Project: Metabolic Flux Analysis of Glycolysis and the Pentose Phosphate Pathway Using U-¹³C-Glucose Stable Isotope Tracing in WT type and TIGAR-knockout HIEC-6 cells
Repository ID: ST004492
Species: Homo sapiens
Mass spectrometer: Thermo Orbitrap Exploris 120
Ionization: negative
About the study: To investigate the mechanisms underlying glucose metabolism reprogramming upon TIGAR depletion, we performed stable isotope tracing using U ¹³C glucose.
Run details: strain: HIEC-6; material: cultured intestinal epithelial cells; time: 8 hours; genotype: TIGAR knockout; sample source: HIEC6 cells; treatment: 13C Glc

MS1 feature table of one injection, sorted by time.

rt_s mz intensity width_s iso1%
319 298.1296 2.0e5 3 -
319 202.9815 2.0e5 3 -
319 331.0081 1.9e5 2 -
319 324.9144 1.9e5 2 -
320 202.0788 1.8e6 3 -
320 191.0197 1.5e6 3 9
320 203.0866 1.4e6 3 -
320 104.0628 1.4e6 2 -
320 371.9983 1.1e6 3 -
320 261.9867 1.1e6 3 9
320 352.0232 1.1e6 3 34
320 86.9543 1.0e6 3 -
320 105.0661 8.3e5 2 -
320 133.0521 6.7e5 2 -
320 225.9813 6.7e5 2 -
320 137.9652 5.5e5 3 -
320 140.9811 4.8e5 2 -
320 198.9578 4.7e5 2 -
320 228.9446 4.4e5 3 -
320 103.9494 4.3e5 3 -
320 541.0335 4.1e5 2 52
320 540.0358 4.1e5 2 -
320 225.9662 4.0e5 2 -
320 195.0510 3.7e5 4 -
320 543.0404 3.7e5 2 -
320 106.0695 3.6e5 2 -
320 132.9235 3.3e5 3 -
320 305.9379 3.0e5 2 -
320 339.0571 2.9e5 2 -
320 129.0194 2.8e5 2 -
320 85.0295 2.7e5 2 -
320 109.9340 2.7e5 3 -
320 563.0155 2.6e5 2 59
320 320.0977 2.5e5 2 -
320 113.0155 2.5e5 2 -
320 112.0121 2.5e5 3 -
320 71.0138 2.4e5 2 -
320 265.1479 2.2e5 2 -
320 554.9958 2.1e5 2 -
320 141.9877 2.1e5 2 -
320 353.0371 2.0e5 3 -
320 199.9865 2.0e5 2 -
320 156.9446 1.8e5 5 -
320 376.1014 1.8e5 2 -
320 201.9813 1.7e6 3 8
320 98.9392 1.5e6 3 -
320 168.0278 1.5e6 4 5
320 215.9606 1.5e6 3 10
320 337.0630 1.5e6 3 -
320 243.9764 1.4e6 3 10
320 187.9841 1.3e6 3 -
320 262.9846 1.2e6 3 11
320 351.0255 8.6e5 2 22
320 228.9607 7.5e5 3 -
320 138.9493 5.5e5 3 -
320 114.9493 4.9e5 8 -
320 211.0282 4.6e5 2 -
320 323.9486 4.6e5 2 -
320 218.0670 4.4e5 2 -
320 354.0300 3.3e5 2 -
320 337.0505 3.3e5 3 -
320 332.8499 3.1e5 2 -
320 156.9599 2.9e5 2 -
320 250.9880 2.3e5 2 -
320 216.9607 2.2e5 2 -
320 117.9191 1.9e5 2 -
320 553.9872 1.8e5 2 -
320 372.9633 1.6e6 2 12
320 173.0091 1.1e6 2 -
320 201.0710 1.0e6 3 20
320 221.0771 7.5e5 2 -
320 203.9880 5.4e5 3 -
320 168.9894 4.9e5 5 -
320 373.0075 4.6e5 2 23
320 134.0369 3.3e5 1 -
320 187.9812 2.6e5 3 -
320 331.0550 2.4e5 2 -
320 562.0174 2.4e5 2 -
320 341.0763 2.4e5 3 -
320 575.9692 2.1e5 2 -
320 97.9313 2.0e5 3 -
320 530.0863 1.8e5 2 -
320 111.0088 1.1e6 3 -
320 203.0821 2.4e5 3 -
320 196.8949 2.3e5 3 -
320 317.9922 2.0e5 2 -
320 89.0244 1.8e5 19 -
321 307.1147 4.2e5 2 -
321 218.9422 4.1e5 10 -
321 321.0023 2.6e5 2 -
321 180.8421 2.4e5 7 -
321 88.0404 1.0e6 2 -
321 336.0009 3.2e5 2 -
321 231.9555 2.8e5 2 -
321 178.8441 2.4e5 5 -
321 327.0290 2.2e5 2 -
321 335.0031 2.2e5 2 -
321 125.9653 5.1e5 2 17
321 143.9759 5.1e5 2 -
321 301.0653 4.5e5 2 -
